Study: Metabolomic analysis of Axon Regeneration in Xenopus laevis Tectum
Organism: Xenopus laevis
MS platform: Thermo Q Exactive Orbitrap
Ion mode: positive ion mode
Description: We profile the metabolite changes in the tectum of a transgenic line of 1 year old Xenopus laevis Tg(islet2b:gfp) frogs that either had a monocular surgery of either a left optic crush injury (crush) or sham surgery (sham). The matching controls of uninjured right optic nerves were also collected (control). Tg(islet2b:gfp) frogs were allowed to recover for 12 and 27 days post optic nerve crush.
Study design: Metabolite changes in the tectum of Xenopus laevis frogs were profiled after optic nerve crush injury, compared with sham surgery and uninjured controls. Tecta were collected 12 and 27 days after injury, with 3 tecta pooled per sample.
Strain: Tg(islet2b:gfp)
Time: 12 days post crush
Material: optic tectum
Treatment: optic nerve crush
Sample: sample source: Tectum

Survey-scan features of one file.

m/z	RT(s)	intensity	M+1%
79.0421	174	1.4e5	-
792.5510	175	9.4e5	-
344.2265	175	8.0e5	-
212.1484	175	7.1e5	-
288.2885	175	5.8e5	-
208.1172	175	2.9e5	-
520.3307	175	2.3e5	-
334.3364	175	2.2e5	-
566.3430	175	2.0e5	-
762.5033	175	1.9e5	-
420.3301	175	1.8e5	-
344.2416	175	1.7e5	-
522.3170	175	1.6e5	-
345.1795	175	1.5e5	-
336.2359	175	1.5e5	-
708.4861	175	1.5e5	-
321.2913	175	1.3e5	-
389.2994	175	1.0e5	-
83.0565	177	4.3e5	-
155.0752	177	2.9e5	-
236.1496	177	2.9e5	-
776.5559	177	2.5e5	-
751.5435	177	2.2e5	-
252.1432	177	1.9e5	-
214.2521	177	1.7e5	-
729.5588	177	1.4e5	-
84.0577	178	9.7e5	-
71.0245	178	6.9e5	-
100.0394	178	3.0e5	-
83.0526	178	1.6e5	-
83.0809	178	1.1e5	-
143.0810	179	1.8e5	-
67.0296	179	1.6e5	-
82.0421	179	1.4e5	-
599.3876	180	4.4e5	-
268.2107	180	4.1e5	-
793.5540	180	3.6e5	-
738.5036	180	2.9e5	-
769.5540	180	2.0e5	-
110.0712	180	1.8e5	-
87.7083	180	1.4e5	-
102.0914	181	1.3e6	-
286.3092	181	7.9e5	-
69.0452	181	6.5e5	-
532.3822	181	4.1e5	-
115.1229	181	2.9e5	-
620.4342	181	2.8e5	-
148.0963	181	2.4e5	-
728.5555	181	2.3e5	-
767.5382	181	2.0e5	-
206.1016	181	2.0e5	-
156.1378	181	1.9e5	-
88.0953	181	1.8e5	-
273.1661	181	1.1e5	-
789.3727	181	9.8e4	-
72.0812	182	7.4e5	-
233.1738	182	2.4e5	-
190.1067	182	1.1e5	-
205.0787	185	1.2e6	-
299.3045	185	1.2e6	24
124.0867	185	1.1e6	-
228.2677	185	1.0e6	19
313.3199	185	1.0e6	21
352.1810	185	8.5e5	-
256.1744	185	8.4e5	-
300.2005	185	7.6e5	-
240.1796	185	6.7e5	-
139.1225	185	6.6e5	-
182.1897	185	6.0e5	17
195.1220	185	5.3e5	-
250.2003	185	5.1e5	22
308.2418	185	4.9e5	-
193.1329	185	4.8e5	-
124.0822	185	4.7e5	-
251.1843	185	4.6e5	-
378.1965	185	4.4e5	24
476.3046	185	4.2e5	-
133.0757	185	4.2e5	-
166.0718	185	4.0e5	-
183.1064	185	3.9e5	-
326.3767	185	3.1e5	-
334.2857	185	3.1e5	-
296.2420	185	3.0e5	-
242.2833	185	2.9e5	-
362.3037	185	2.5e5	-
388.2400	185	2.2e5	-
478.2910	185	2.0e5	-
200.2365	185	2.0e5	-
167.1537	185	1.9e5	-
462.3478	185	1.8e5	-
528.2699	185	1.6e5	-
272.2936	185	1.6e5	-
337.1449	185	1.6e5	-
312.2155	185	1.5e5	-
111.0552	185	1.5e5	-
274.2729	185	1.5e5	-
336.3094	185	1.4e5	-
777.5587	185	1.4e5	-
336.2730	185	1.4e5	-
254.1588	185	1.3e5	-
376.3558	185	1.3e5	-
555.2888	185	1.3e5	-
173.1068	185	1.3e5	-
369.4269	185	1.3e5	-
278.2315	185	1.3e5	-
144.1378	185	1.2e5	-
432.2363	185	1.1e5	-
294.2263	185	1.1e5	-
100.0758	185	1.1e5	-
127.0863	185	1.1e5	-
698.4211	185	9.9e4	-
89.7288	186	2.1e5	-
228.2314	187	1.4e6	12
314.3040	187	1.1e6	-
346.3090	187	9.6e5	-
258.2781	187	8.9e5	19
285.2888	187	8.3e5	24
69.0452	187	7.8e5	-
388.2524	187	7.0e5	14
301.3282	187	6.8e5	9
132.1016	187	6.6e5	-
348.3247	187	5.9e5	28
230.2470	187	5.7e5	-
284.3226	187	5.6e5	-
346.2209	187	5.4e5	27
284.3222	187	4.8e5	-
250.1037	187	4.0e5	-
576.4081	187	3.9e5	43
285.3269	187	3.7e5	-
296.2935	187	3.1e5	-
360.2364	187	2.9e5	-
338.2594	187	2.7e5	-
244.2262	187	2.6e5	-
635.3643	187	2.2e5	-
277.0766	187	2.1e5	-
564.3567	187	1.9e5	-
369.3824	187	1.8e5	-
533.3855	187	1.8e5	-
345.2299	187	1.7e5	-
153.1381	187	1.6e5	-
71.0819	187	1.6e5	-
608.3824	187	1.6e5	-
184.1703	187	1.6e5	-
328.2316	187	1.5e5	-
302.2832	187	1.5e5	-
402.3562	187	1.5e5	-
305.1558	187	1.5e5	-
172.1690	187	1.5e5	-
155.1537	187	1.3e5	-
203.1748	187	1.2e5	-
334.2726	187	1.2e5	-
388.3922	187	1.2e5	-
665.4636	187	1.2e5	-
220.0895	187	1.2e5	-
457.2923	187	1.2e5	-
213.1379	187	1.1e5	-
212.2001	187	1.1e5	-
740.4603	187	1.1e5	-
368.2877	187	1.1e5	-
322.1343	187	1.1e5	-
291.2152	187	9.9e4	-
330.2989	187	9.9e4	-
652.4085	187	9.7e4	-
428.3718	187	9.5e4	-
340.2565	187	9.5e4	-
789.3439	187	9.5e4	-
146.1171	188	1.4e6	-
271.2732	188	1.1e6	22
280.0955	188	1.0e6	-
257.3021	188	9.5e5	12
233.2003	188	6.2e5	13
282.3144	188	5.9e5	27
318.2779	188	4.4e5	27
316.3197	188	3.5e5	-
320.2934	188	3.1e5	-
270.2781	188	3.0e5	-
272.1844	189	1.3e6	-
88.1123	189	3.9e5	-
378.3021	189	1.2e5	-
165.1381	189	1.2e5	-
244.1516	189	1.1e5	-
179.1536	189	1.1e5	-
83.0684	190	2.0e5	-
83.0528	190	2.0e5	-
106.0526	190	1.1e5	-
84.0577	191	8.5e5	-
86.9505	192	1.4e5	-
856.5796	192	1.2e5	-
834.5986	195	1.3e6	60
778.5350	195	1.1e6	48
878.5657	195	9.7e5	50
854.5664	195	7.6e5	66
852.5501	195	5.9e5	53
243.1482	195	5.5e5	-
69.0452	195	5.4e5	-
282.3144	195	5.4e5	-
229.1326	195	5.3e5	-
284.3235	195	4.9e5	-
312.2883	195	4.6e5	-
118.0861	195	4.3e5	-
